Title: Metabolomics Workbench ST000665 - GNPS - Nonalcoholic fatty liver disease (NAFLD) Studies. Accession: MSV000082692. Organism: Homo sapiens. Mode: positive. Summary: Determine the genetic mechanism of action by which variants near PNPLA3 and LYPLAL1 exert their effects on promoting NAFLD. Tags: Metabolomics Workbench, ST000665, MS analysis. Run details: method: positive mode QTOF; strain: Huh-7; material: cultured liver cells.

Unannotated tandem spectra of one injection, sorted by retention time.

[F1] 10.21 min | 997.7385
116.9685 ... 5.5, 195.0361 ... 100.0, 649.5171 ... 7.3, 650.5201 ... 12.3, 651.5336 ... 9.0, 652.5319 ... 18.1, 674.5208 ... 5.7, 698.5190 ... 3.2, 980.7750 ... 7.0

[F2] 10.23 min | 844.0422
184.0760 ... 41.8, 195.0368 ... 38.2, 495.4280 ... 21.5, 509.4536 ... 100.0, 521.4642 ... 22.1, 523.4642 ... 60.6, 537.4823 ... 20.2, 537.4997 ... 42.6, 545.4587 ... 29.3, 547.4536 ... 31.7, 551.5095 ... 22.7, 571.4741 ... 34.7, 573.4775 ... 76.4, 574.4919 ... 30.1, 575.4893 ... 32.5, 575.5280 ... 23.2, 601.5214 ... 32.2, 649.7087 ... 44.3

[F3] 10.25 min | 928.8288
83.0868 ... 0.9, 100.1133 ... 13.7, 911.8608 ... 0.6, 925.8213 ... 0.7, 928.8191 ... 100.0

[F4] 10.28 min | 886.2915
561.4848 ... 60.0, 562.4890 ... 94.2, 563.4938 ... 43.9, 564.5043 ... 34.8, 575.5008 ... 56.0, 576.5052 ... 100.0, 577.5083 ... 25.5, 581.8359 ... 41.5, 586.4911 ... 49.3, 587.4983 ... 31.0, 588.5078 ... 25.8, 600.5069 ... 25.4, 613.5099 ... 27.6, 614.5221 ... 48.8, 615.5312 ... 33.2, 616.5320 ... 38.9, 868.7453 ... 37.4, 886.2947 ... 59.5

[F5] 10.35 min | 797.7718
495.4362 ... 3.1, 496.4428 ... 4.3, 523.4700 ... 56.8, 524.4731 ... 100.0, 551.5014 ... 29.1, 552.5043 ... 63.0, 580.5343 ... 3.2

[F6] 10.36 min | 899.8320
289.2538 ... 12.4, 339.2904 ... 17.0, 340.2939 ... 10.3, 574.4897 ... 10.2, 575.5005 ... 76.6, 576.5031 ... 100.0, 578.5203 ... 15.0, 599.5018 ... 35.6, 600.5043 ... 58.8, 601.5173 ... 21.6, 602.5197 ... 41.4, 603.5333 ... 15.4, 604.5355 ... 29.4, 627.5327 ... 26.9, 628.5353 ... 53.0, 630.5518 ... 19.0, 864.7491 ... 11.9, 882.7574 ... 47.2

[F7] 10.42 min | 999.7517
100.1134 ... 5.4, 116.9670 ... 6.6, 195.0365 ... 100.0, 654.5502 ... 8.3, 841.7147 ... 4.1, 879.7365 ... 3.2, 917.7621 ... 5.2, 980.7736 ... 3.8

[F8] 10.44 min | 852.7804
549.4834 ... 1.3, 550.4877 ... 5.6, 551.4921 ... 13.8, 552.4933 ... 19.0, 553.4981 ... 12.5, 554.5103 ... 2.9, 555.5125 ... 1.2, 576.5046 ... 3.3, 577.5052 ... 11.7, 578.5118 ... 18.5, 579.5181 ... 19.7, 580.5248 ... 17.3, 581.5296 ... 10.7, 605.5374 ... 2.5, 606.5383 ... 4.1, 607.5411 ... 3.0, 835.7491 ... 2.0, 852.7775 ... 100.0

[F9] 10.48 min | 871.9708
184.0780 ... 4.3, 265.2519 ... 7.9, 299.2575 ... 4.3, 339.2851 ... 7.5, 535.4657 ... 6.1, 548.4663 ... 7.0, 549.4818 ... 5.4, 561.4761 ... 4.7, 563.4977 ... 98.7, 565.5157 ... 17.7, 575.5020 ... 59.3, 577.5134 ... 44.8, 577.5366 ... 9.7, 589.5187 ... 59.6, 591.5330 ... 73.9, 603.5281 ... 100.0, 617.5402 ... 6.6, 853.7430 ... 7.8

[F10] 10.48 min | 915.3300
575.4988 ... 1.9, 591.5239 ... 1.9, 601.5110 ... 2.7, 603.5240 ... 3.2, 604.5353 ... 1.9, 605.5386 ... 1.8, 609.8595 ... 5.1, 610.8702 ... 48.9, 611.8760 ... 53.4, 612.8822 ... 31.5, 613.8864 ... 12.2, 615.5246 ... 1.9, 629.5445 ... 2.8, 915.3273 ... 100.0

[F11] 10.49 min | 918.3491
612.8826 ... 17.8, 613.8878 ... 100.0, 614.8947 ... 17.9, 918.3439 ... 75.5

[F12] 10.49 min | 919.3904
612.8856 ... 5.1, 613.8886 ... 58.9, 614.8924 ... 100.0, 615.8958 ... 7.5
